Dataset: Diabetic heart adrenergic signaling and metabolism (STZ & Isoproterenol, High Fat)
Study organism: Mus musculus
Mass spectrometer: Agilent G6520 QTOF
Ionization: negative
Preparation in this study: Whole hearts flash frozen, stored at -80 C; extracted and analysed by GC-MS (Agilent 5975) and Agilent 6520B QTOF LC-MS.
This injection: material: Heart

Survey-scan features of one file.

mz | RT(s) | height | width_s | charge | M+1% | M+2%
365.868 | 863 | 7.3e2 | 33 | - | - | -
591.300 | 863 | 7.0e2 | 12 | - | - | -
443.110 | 864 | 1.2e3 | 22 | - | - | -
347.193 | 864 | 1.1e3 | 74 | - | - | -
519.250 | 864 | 1.1e3 | 17 | - | - | -
297.806 | 864 | 9.3e2 | 49 | - | - | -
304.050 | 864 | 7.5e2 | 8 | - | - | -
211.918 | 864 | 7.0e2 | 22 | - | - | -
402.127 | 865 | 7.3e2 | 7 | - | - | -
618.313 | 865 | 7.0e2 | 24 | - | - | -
365.207 | 866 | 1.0e3 | 26 | - | - | -
402.982 | 866 | 1.0e3 | 83 | - | - | -
499.252 | 866 | 8.8e2 | 7 | - | - | -
116.920 | 866 | 8.8e2 | 15 | - | - | -
372.115 | 866 | 7.5e2 | 32 | - | - | -
661.342 | 867 | 1.1e3 | 29 | - | - | -
514.263 | 867 | 9.5e2 | 15 | - | - | -
699.341 | 867 | 8.1e2 | 18 | - | - | -
177.023 | 867 | 8.0e2 | 17 | - | - | -
360.118 | 867 | 7.1e2 | 17 | - | - | -
390.106 | 868 | 1.1e3 | 13 | - | - | -
675.333 | 868 | 9.7e2 | 33 | - | - | -
196.980 | 869 | 1.1e3 | 8 | - | - | -
419.250 | 869 | 8.4e2 | 12 | - | - | -
673.326 | 870 | 1.2e3 | 10 | - | - | -
372.113 | 870 | 7.7e2 | 9 | - | - | -
420.221 | 870 | 7.2e2 | 13 | - | - | -
729.334 | 870 | 6.8e2 | 27 | - | - | -
253.002 | 871 | 1.1e3 | 8 | - | - | -
248.956 | 871 | 7.9e2 | 9 | - | - | -
285.080 | 871 | 6.8e2 | 11 | - | - | -
361.168 | 872 | 8.2e2 | 23 | - | - | -
261.110 | 872 | 8.2e2 | 18 | - | - | -
565.277 | 873 | 6.8e2 | 13 | - | - | -
475.275 | 874 | 1.2e3 | 13 | - | - | -
156.936 | 874 | 1.1e3 | 42 | - | - | -
271.082 | 874 | 9.5e2 | 5 | - | - | -
196.983 | 874 | 8.7e2 | 22 | - | - | -
257.914 | 874 | 7.5e2 | 14 | - | - | -
318.132 | 874 | 6.7e2 | 5 | - | - | -
259.964 | 875 | 9.5e2 | 71 | - | - | -
460.283 | 875 | 7.4e2 | 9 | - | - | -
579.300 | 875 | 7.0e2 | 10 | - | - | -
195.018 | 876 | 9.4e2 | 14 | - | - | -
546.288 | 876 | 8.2e2 | 22 | - | - | -
208.058 | 876 | 8.1e2 | 52 | - | - | -
261.115 | 876 | 7.4e2 | 11 | - | - | -
360.125 | 876 | 7.2e2 | 16 | - | - | -
1004.968 | 876 | 6.7e2 | 45 | - | - | -
211.066 | 877 | 1.3e3 | 107 | - | - | -
637.327 | 877 | 1.0e3 | 13 | - | - | -
431.246 | 877 | 7.9e2 | 7 | - | - | -
545.268 | 877 | 7.7e2 | 24 | - | - | -
563.328 | 877 | 7.1e2 | 11 | - | - | -
257.805 | 878 | 7.6e2 | 12 | - | - | -
544.279 | 878 | 7.3e2 | 13 | - | - | -
271.085 | 878 | 6.9e2 | 9 | - | - | -
404.209 | 879 | 1.2e3 | 53 | - | - | -
637.315 | 879 | 1.1e3 | 11 | - | - | -
418.217 | 880 | 1.2e3 | 17 | - | - | -
543.265 | 880 | 1.0e3 | 16 | - | - | -
275.089 | 881 | 1.0e3 | 50 | - | - | -
389.111 | 881 | 8.7e2 | 15 | - | - | -
547.281 | 881 | 7.8e2 | 20 | - | - | -
502.236 | 882 | 1.3e3 | 9 | - | - | -
432.245 | 882 | 1.2e3 | 10 | - | - | -
431.157 | 882 | 9.4e2 | 19 | - | - | -
290.892 | 882 | 8.2e2 | 23 | - | - | -
504.271 | 883 | 1.2e3 | 9 | - | - | -
365.207 | 883 | 1.1e3 | 40 | - | - | -
278.137 | 883 | 9.9e2 | 31 | - | - | -
192.057 | 884 | 9.1e2 | 28 | - | - | -
419.254 | 884 | 8.8e2 | 18 | - | - | -
374.120 | 884 | 6.7e2 | 30 | - | - | -
709.322 | 885 | 6.7e2 | 39 | - | - | -
138.929 | 886 | 9.2e2 | 41 | - | - | -
415.158 | 886 | 7.9e2 | 17 | - | - | -
938.956 | 886 | 7.7e2 | 90 | - | - | -
477.257 | 887 | 1.2e3 | 12 | - | - | -
347.189 | 887 | 1.2e3 | 6 | - | - | -
458.205 | 887 | 8.9e2 | 21 | - | - | -
518.264 | 887 | 8.5e2 | 17 | - | - | -
141.006 | 887 | 8.4e2 | 36 | - | - | -
420.227 | 887 | 8.2e2 | 11 | - | - | -
223.993 | 887 | 7.3e2 | 48 | - | - | -
607.346 | 888 | 9.9e2 | 8 | - | - | -
346.077 | 888 | 8.2e2 | 15 | - | - | -
451.278 | 888 | 7.3e2 | 8 | - | - | -
674.328 | 888 | 7.3e2 | 41 | - | - | -
233.028 | 889 | 1.2e3 | 29 | - | - | -
406.227 | 889 | 1.0e3 | 26 | - | - | -
116.921 | 889 | 7.2e2 | 11 | - | - | -
403.165 | 889 | 6.8e2 | 8 | - | - | -
418.213 | 890 | 1.2e3 | 29 | - | - | -
516.265 | 890 | 1.1e3 | 44 | - | - | -
326.009 | 891 | 1.3e3 | 48 | - | - | -
405.137 | 891 | 1.3e3 | 29 | 1 | 40 | -
531.269 | 891 | 1.1e3 | 25 | - | - | -
474.232 | 891 | 1.1e3 | 19 | - | - | -
485.239 | 891 | 9.0e2 | 32 | - | - | -
208.056 | 891 | 8.2e2 | 42 | - | - | -
331.083 | 892 | 1.1e3 | 6 | - | - | -
544.275 | 892 | 8.6e2 | 31 | - | - | -
318.128 | 892 | 8.1e2 | 6 | - | - | -
533.276 | 892 | 7.3e2 | 34 | - | - | -
361.163 | 892 | 7.0e2 | 5 | - | - | -
477.245 | 893 | 1.3e3 | 11 | - | - | -
506.265 | 893 | 7.7e2 | 12 | - | - | -
474.242 | 894 | 1.1e3 | 19 | - | - | -
1159.947 | 894 | 9.7e2 | 213 | - | - | -
332.102 | 894 | 6.8e2 | 7 | - | - | -
591.301 | 895 | 1.1e3 | 21 | 1 | 56 | -
443.113 | 895 | 1.0e3 | 19 | - | - | -
547.268 | 895 | 8.5e2 | 14 | - | - | -
464.256 | 897 | 9.3e2 | 22 | - | - | -
248.956 | 897 | 8.3e2 | 10 | - | - | -
675.330 | 897 | 7.8e2 | 20 | - | - | -
196.981 | 899 | 9.1e2 | 44 | - | - | -
618.317 | 899 | 8.6e2 | 76 | - | - | -
457.268 | 899 | 8.5e2 | 9 | - | - | -
415.259 | 899 | 7.6e2 | 49 | - | - | -
297.808 | 899 | 7.5e2 | 24 | - | - | -
709.317 | 899 | 7.3e2 | 8 | - | - | -
248.032 | 899 | 6.7e2 | 17 | - | - | -
637.320 | 900 | 1.2e3 | 55 | - | - | -
312.888 | 900 | 1.1e3 | 36 | - | - | -
445.237 | 900 | 1.1e3 | 7 | - | - | -
502.234 | 900 | 1.1e3 | 22 | - | - | -
146.017 | 900 | 9.7e2 | 95 | - | - | -
661.346 | 900 | 8.3e2 | 11 | - | - | -
290.890 | 900 | 7.6e2 | 16 | - | - | -
417.164 | 900 | 7.0e2 | 14 | - | - | -
519.260 | 901 | 1.0e3 | 20 | - | - | -
291.085 | 901 | 9.6e2 | 28 | - | - | -
511.278 | 901 | 7.8e2 | 19 | - | - | -
643.330 | 901 | 7.1e2 | 71 | - | - | -
485.247 | 901 | 6.7e2 | 14 | - | - | -
155.936 | 902 | 1.1e3 | 144 | - | - | -
275.091 | 902 | 1.1e3 | 28 | - | - | -
317.082 | 902 | 1.0e3 | 9 | - | - | -
334.123 | 902 | 7.8e2 | 15 | - | - | -
527.249 | 902 | 7.3e2 | 5 | - | - | -
431.259 | 902 | 7.1e2 | 12 | - | - | -
188.927 | 903 | 7.2e2 | 29 | - | - | -
391.238 | 903 | 7.2e2 | 15 | - | - | -
317.077 | 904 | 1.1e3 | 52 | - | - | -
431.164 | 904 | 1.0e3 | 12 | - | - | -
465.231 | 905 | 8.8e2 | 9 | - | - | -
318.124 | 905 | 7.6e2 | 12 | - | - | -
289.046 | 906 | 1.2e3 | 26 | - | - | -
160.831 | 906 | 7.9e2 | 16 | - | - | -
506.262 | 906 | 7.1e2 | 7 | - | - | -
404.215 | 907 | 9.1e2 | 12 | - | - | -
458.196 | 907 | 8.6e2 | 26 | - | - | -
409.258 | 907 | 7.5e2 | 50 | - | - | -
304.153 | 908 | 9.6e2 | 88 | - | - | -
177.026 | 908 | 9.1e2 | 11 | - | - | -
545.267 | 908 | 8.6e2 | 9 | - | - | -
565.274 | 908 | 7.9e2 | 28 | - | - | -
328.943 | 908 | 7.8e2 | 17 | - | - | -
304.046 | 908 | 7.5e2 | 8 | - | - | -
543.272 | 908 | 7.1e2 | 17 | - | - | -
464.265 | 909 | 1.1e3 | 7 | - | - | -
460.210 | 909 | 1.1e3 | 45 | - | - | -
195.019 | 909 | 9.5e2 | 52 | - | - | -
547.277 | 909 | 8.0e2 | 30 | - | - | -
442.112 | 910 | 1.0e3 | 21 | - | - | -
486.232 | 911 | 1.2e3 | 96 | - | - | -
406.224 | 911 | 9.6e2 | 20 | - | - | -
442.118 | 911 | 9.0e2 | 9 | - | - | -
485.242 | 911 | 8.6e2 | 28 | - | - | -
563.314 | 911 | 7.0e2 | 6 | - | - | -
391.231 | 912 | 1.0e3 | 8 | - | - | -
346.075 | 912 | 1.0e3 | 26 | - | - | -
235.908 | 912 | 6.8e2 | 35 | - | - | -
514.269 | 913 | 9.1e2 | 18 | - | - | -
389.107 | 913 | 7.9e2 | 10 | - | - | -
341.013 | 914 | 1.1e3 | 25 | - | - | -
699.337 | 914 | 9.2e2 | 37 | - | - | -
346.863 | 915 | 7.1e2 | 32 | - | - | -
429.237 | 915 | 7.0e2 | 10 | - | - | -
591.288 | 915 | 6.9e2 | 8 | - | - | -
460.277 | 915 | 6.8e2 | 12 | - | - | -
431.166 | 916 | 9.0e2 | 9 | - | - | -
533.289 | 916 | 8.0e2 | 5 | - | - | -
331.091 | 917 | 1.1e3 | 15 | - | - | -
531.268 | 917 | 1.0e3 | 9 | - | - | -
499.253 | 917 | 1.0e3 | 10 | - | - | -
253.001 | 917 | 1.0e3 | 10 | - | - | -
518.261 | 917 | 8.2e2 | 30 | - | - | -
417.246 | 917 | 7.2e2 | 9 | - | - | -
196.984 | 917 | 6.7e2 | 7 | - | - | -
404.207 | 918 | 1.0e3 | 9 | - | - | -
1159.946 | 918 | 1.0e3 | 266 | - | - | -
304.043 | 918 | 6.9e2 | 8 | - | - | -
326.010 | 919 | 1.3e3 | 10 | - | - | -
235.096 | 919 | 7.4e2 | 15 | - | - | -
419.188 | 920 | 1.0e3 | 9 | - | - | -
446.217 | 921 | 1.3e3 | 15 | - | - | -
405.138 | 921 | 1.1e3 | 37 | - | - | -
431.253 | 921 | 1.1e3 | 28 | - | - | -
252.994 | 921 | 9.6e2 | 5 | - | - | -
431.157 | 921 | 9.5e2 | 15 | - | - | -
697.314 | 921 | 8.3e2 | 13 | - | - | -
546.289 | 921 | 6.9e2 | 7 | - | - | -
448.250 | 922 | 1.3e3 | 53 | - | - | -
255.217 | 922 | 1.1e3 | 48 | - | - | -
607.350 | 922 | 9.9e2 | 35 | - | - | -
391.230 | 922 | 9.9e2 | 25 | - | - | -
519.263 | 922 | 9.8e2 | 14 | - | - | -
464.255 | 922 | 9.7e2 | 20 | - | - | -
445.243 | 923 | 1.1e3 | 5 | - | - | -
477.307 | 923 | 8.4e2 | 9 | - | - | -
132.984 | 923 | 7.2e2 | 31 | - | - | -
451.282 | 923 | 6.8e2 | 17 | - | - | -
418.213 | 924 | 1.3e3 | 24 | - | - | -
141.006 | 924 | 1.0e3 | 49 | - | - | -
828.956 | 924 | 8.4e2 | 36 | - | - | -
460.284 | 924 | 8.3e2 | 7 | - | - | -
544.276 | 924 | 7.9e2 | 49 | - | - | -
414.230 | 924 | 7.3e2 | 24 | - | - | -
531.264 | 925 | 1.2e3 | 12 | - | - | -
318.129 | 925 | 9.9e2 | 22 | - | - | -
661.338 | 925 | 9.1e2 | 22 | - | - | -
545.265 | 925 | 8.3e2 | 7 | - | - | -
492.292 | 926 | 9.2e2 | 8 | - | - | -
409.260 | 926 | 7.9e2 | 23 | - | - | -
259.906 | 926 | 7.5e2 | 36 | - | - | -
134.963 | 926 | 6.7e2 | 18 | - | - | -
318.245 | 927 | 6.9e2 | 53 | - | - | -
446.223 | 928 | 1.2e3 | 6 | - | - | -
502.242 | 928 | 1.1e3 | 19 | - | - | -
390.114 | 928 | 9.0e2 | 9 | - | - | -
358.137 | 928 | 8.5e2 | 17 | - | - | -
460.279 | 928 | 6.8e2 | 15 | - | - | -
274.862 | 928 | 6.8e2 | 6 | - | - | -
275.088 | 929 | 1.0e3 | 64 | - | - | -
514.266 | 929 | 1.0e3 | 29 | - | - | -
619.314 | 929 | 9.7e2 | 63 | - | - | -
402.118 | 929 | 9.5e2 | 32 | - | - | -
418.219 | 929 | 8.9e2 | 7 | - | - | -
288.051 | 929 | 8.6e2 | 70 | - | - | -
375.157 | 929 | 8.5e2 | 10 | - | - | -
636.330 | 929 | 8.1e2 | 18 | - | - | -
458.206 | 929 | 8.0e2 | 9 | - | - | -
289.050 | 930 | 9.8e2 | 6 | - | - | -
1009.962 | 930 | 7.0e2 | 100 | - | - | -
533.285 | 930 | 6.7e2 | 11 | - | - | -
365.207 | 931 | 1.2e3 | 103 | - | - | -
465.221 | 931 | 1.0e3 | 11 | - | - | -
217.087 | 931 | 7.4e2 | 14 | - | - | -
675.324 | 931 | 6.8e2 | 4 | - | - | -
525.311 | 932 | 7.5e2 | 23 | - | - | -
415.155 | 932 | 7.1e2 | 36 | - | - | -
504.271 | 933 | 1.3e3 | 9 | - | - | -
390.110 | 933 | 1.1e3 | 53 | - | - | -
436.257 | 933 | 8.7e2 | 8 | - | - | -
443.112 | 934 | 9.8e2 | 25 | - | - | -
545.265 | 934 | 8.2e2 | 12 | - | - | -
546.283 | 934 | 8.1e2 | 15 | - | - | -
208.059 | 934 | 8.0e2 | 17 | - | - | -
195.022 | 934 | 7.6e2 | 30 | - | - | -
285.080 | 934 | 7.0e2 | 21 | - | - | -
294.874 | 935 | 9.6e2 | 52 | - | - | -
984.952 | 935 | 8.4e2 | 19 | - | - | -
346.074 | 935 | 7.9e2 | 14 | - | - | -
432.245 | 936 | 1.2e3 | 19 | - | - | -
418.216 | 936 | 1.0e3 | 15 | - | - | -
516.261 | 936 | 9.2e2 | 11 | - | - | -
661.339 | 936 | 9.1e2 | 18 | - | - | -
674.328 | 936 | 6.8e2 | 27 | - | - | -
389.107 | 937 | 9.7e2 | 16 | - | - | -
261.111 | 937 | 8.2e2 | 42 | - | - | -
697.326 | 937 | 7.3e2 | 55 | - | - | -
419.255 | 938 | 1.1e3 | 17 | - | - | -
404.212 | 938 | 1.1e3 | 17 | - | - | -
671.306 | 938 | 1.1e3 | 219 | 1 | 49 | -
156.934 | 938 | 1.0e3 | 11 | - | - | -
402.984 | 938 | 9.0e2 | 14 | - | - | -
639.293 | 938 | 7.8e2 | 16 | - | - | -
619.319 | 938 | 7.2e2 | 8 | - | - | -
543.266 | 938 | 6.8e2 | 40 | - | - | -
366.868 | 939 | 1.1e3 | 102 | - | - | -
458.202 | 939 | 9.0e2 | 14 | - | - | -
663.326 | 939 | 8.9e2 | 49 | - | - | -
361.165 | 939 | 8.2e2 | 28 | - | - | -
253.000 | 940 | 1.3e3 | 6 | - | - | -
547.282 | 940 | 7.1e2 | 6 | - | - | -
673.321 | 941 | 1.2e3 | 7 | - | - | -
828.952 | 941 | 8.9e2 | 16 | - | - | -
290.893 | 941 | 7.0e2 | 7 | - | - | -
637.315 | 942 | 1.2e3 | 25 | 1 | 47 | -
619.316 | 942 | 8.2e2 | 31 | - | - | -
697.314 | 942 | 7.6e2 | 16 | - | - | -
502.243 | 943 | 1.2e3 | 23 | - | - | -
270.890 | 943 | 8.8e2 | 14 | - | - | -
518.261 | 943 | 8.0e2 | 13 | - | - | -
391.234 | 944 | 9.2e2 | 16 | - | - | -
527.259 | 944 | 9.0e2 | 21 | - | - | -
591.295 | 945 | 8.5e2 | 19 | - | - | -
511.274 | 945 | 7.6e2 | 66 | - | - | -
318.126 | 945 | 7.6e2 | 4 | - | - | -
451.278 | 945 | 7.1e2 | 32 | - | - | -
421.198 | 945 | 6.9e2 | 12 | - | - | -
605.319 | 945 | 6.9e2 | 11 | - | - | -
531.272 | 946 | 1.2e3 | 25 | - | - | -
347.190 | 946 | 1.0e3 | 18 | - | - | -
519.252 | 946 | 9.8e2 | 7 | - | - | -
341.014 | 946 | 8.7e2 | 16 | - | - | -
409.263 | 946 | 7.9e2 | 12 | - | - | -
248.031 | 946 | 7.6e2 | 22 | - | - | -
321.178 | 947 | 1.1e3 | 127 | - | - | -
389.102 | 947 | 1.0e3 | 5 | - | - | -
471.239 | 947 | 9.4e2 | 6 | - | - | -
138.929 | 947 | 8.0e2 | 44 | - | - | -
271.084 | 947 | 7.9e2 | 60 | - | - | -
546.279 | 948 | 7.6e2 | 9 | - | - | -
527.250 | 949 | 1.0e3 | 16 | - | - | -
360.127 | 949 | 9.6e2 | 33 | - | - | -
675.337 | 949 | 7.9e2 | 9 | - | - | -
318.244 | 949 | 6.9e2 | 20 | - | - | -
431.256 | 950 | 1.0e3 | 15 | - | - | -
256.944 | 950 | 7.4e2 | 31 | - | - | -
317.077 | 951 | 1.2e3 | 10 | - | - | -
290.890 | 951 | 1.1e3 | 52 | - | - | -
431.159 | 951 | 9.6e2 | 28 | - | - | -
155.935 | 952 | 1.3e3 | 8 | - | - | -
477.254 | 952 | 1.3e3 | 6 | - | - | -
419.219 | 952 | 9.1e2 | 8 | - | - | -
579.290 | 952 | 8.1e2 | 8 | - | - | -
485.242 | 952 | 7.9e2 | 15 | - | - | -
500.248 | 952 | 7.4e2 | 16 | - | - | -
304.043 | 952 | 7.1e2 | 27 | - | - | -
499.253 | 953 | 1.1e3 | 18 | - | - | -
319.077 | 953 | 6.7e2 | 7 | - | - | -
474.240 | 953 | 1.1e3 | 12 | - | - | -
460.214 | 953 | 1.0e3 | 8 | - | - | -
316.046 | 953 | 1.0e3 | 44 | - | - | -
406.227 | 953 | 9.8e2 | 114 | - | - | -
460.283 | 953 | 7.8e2 | 8 | - | - | -
329.076 | 954 | 1.2e3 | 175 | - | - | -
532.287 | 954 | 1.1e3 | 58 | - | - | -
465.230 | 954 | 1.1e3 | 38 | - | - | -
289.896 | 954 | 8.9e2 | 6 | - | - | -
192.057 | 954 | 8.8e2 | 13 | - | - | -
291.082 | 954 | 8.8e2 | 24 | - | - | -
675.330 | 954 | 8.5e2 | 44 | - | - | -
464.253 | 954 | 7.7e2 | 12 | - | - | -
331.084 | 955 | 1.1e3 | 42 | - | - | -
270.886 | 955 | 9.6e2 | 21 | - | - | -
405.133 | 955 | 8.9e2 | 8 | - | - | -
195.020 | 956 | 1.2e3 | 3 | - | - | -
116.947 | 956 | 1.1e3 | 7 | - | - | -
317.083 | 956 | 1.1e3 | 7 | - | - | -
432.240 | 956 | 1.0e3 | 11 | - | - | -
691.946 | 956 | 9.7e2 | 84 | - | - | -
442.113 | 956 | 8.6e2 | 36 | - | - | -
230.902 | 956 | 6.9e2 | 22 | - | - | -
531.269 | 957 | 1.1e3 | 10 | - | - | -
636.328 | 957 | 8.7e2 | 80 | - | - | -
347.192 | 958 | 1.2e3 | 28 | - | - | -
391.228 | 958 | 1.0e3 | 4 | - | - | -
255.215 | 958 | 9.7e2 | 10 | - | - | -
402.978 | 958 | 9.4e2 | 10 | - | - | -
196.984 | 958 | 8.6e2 | 21 | - | - | -
401.178 | 958 | 8.3e2 | 20 | - | - | -
294.872 | 958 | 8.2e2 | 9 | - | - | -
502.234 | 959 | 1.2e3 | 29 | - | - | -
304.153 | 959 | 1.0e3 | 35 | - | - | -
328.942 | 959 | 1.0e3 | 24 | - | - | -
208.056 | 959 | 9.3e2 | 19 | - | - | -
132.985 | 959 | 7.1e2 | 22 | - | - | -
311.888 | 959 | 7.1e2 | 17 | - | - | -
405.142 | 960 | 1.0e3 | 54 | - | - | -
460.234 | 960 | 7.7e2 | 8 | - | - | -
958.195 | 960 | 7.7e2 | 9 | - | - | -
699.337 | 960 | 6.7e2 | 13 | - | - | -
317.074 | 961 | 1.0e3 | 8 | - | - | -
591.301 | 961 | 7.8e2 | 8 | - | - | -
663.332 | 961 | 7.7e2 | 10 | - | - | -
261.113 | 961 | 7.5e2 | 25 | - | - | -
341.018 | 961 | 6.9e2 | 9 | - | - | -
607.348 | 962 | 1.1e3 | 23 | - | - | -
392.215 | 962 | 7.4e2 | 14 | - | - | -
419.254 | 963 | 1.1e3 | 12 | - | - | -
959.938 | 964 | 1.3e3 | 15 | - | - | -
516.265 | 964 | 9.0e2 | 18 | - | - | -
506.280 | 964 | 7.6e2 | 7 | - | - | -
404.213 | 965 | 1.2e3 | 30 | - | - | -
443.114 | 965 | 8.9e2 | 17 | - | - | -
514.271 | 965 | 8.8e2 | 14 | - | - | -
288.051 | 965 | 7.6e2 | 8 | - | - | -
366.868 | 966 | 1.1e3 | 25 | - | - | -
233.032 | 966 | 1.0e3 | 13 | - | - | -
663.322 | 966 | 7.5e2 | 14 | - | - | -
637.324 | 967 | 1.3e3 | 14 | - | - | -
519.257 | 967 | 9.6e2 | 23 | - | - | -
414.232 | 967 | 7.0e2 | 10 | - | - | -
419.191 | 968 | 1.0e3 | 9 | - | - | -
661.342 | 968 | 9.6e2 | 111 | - | - | -
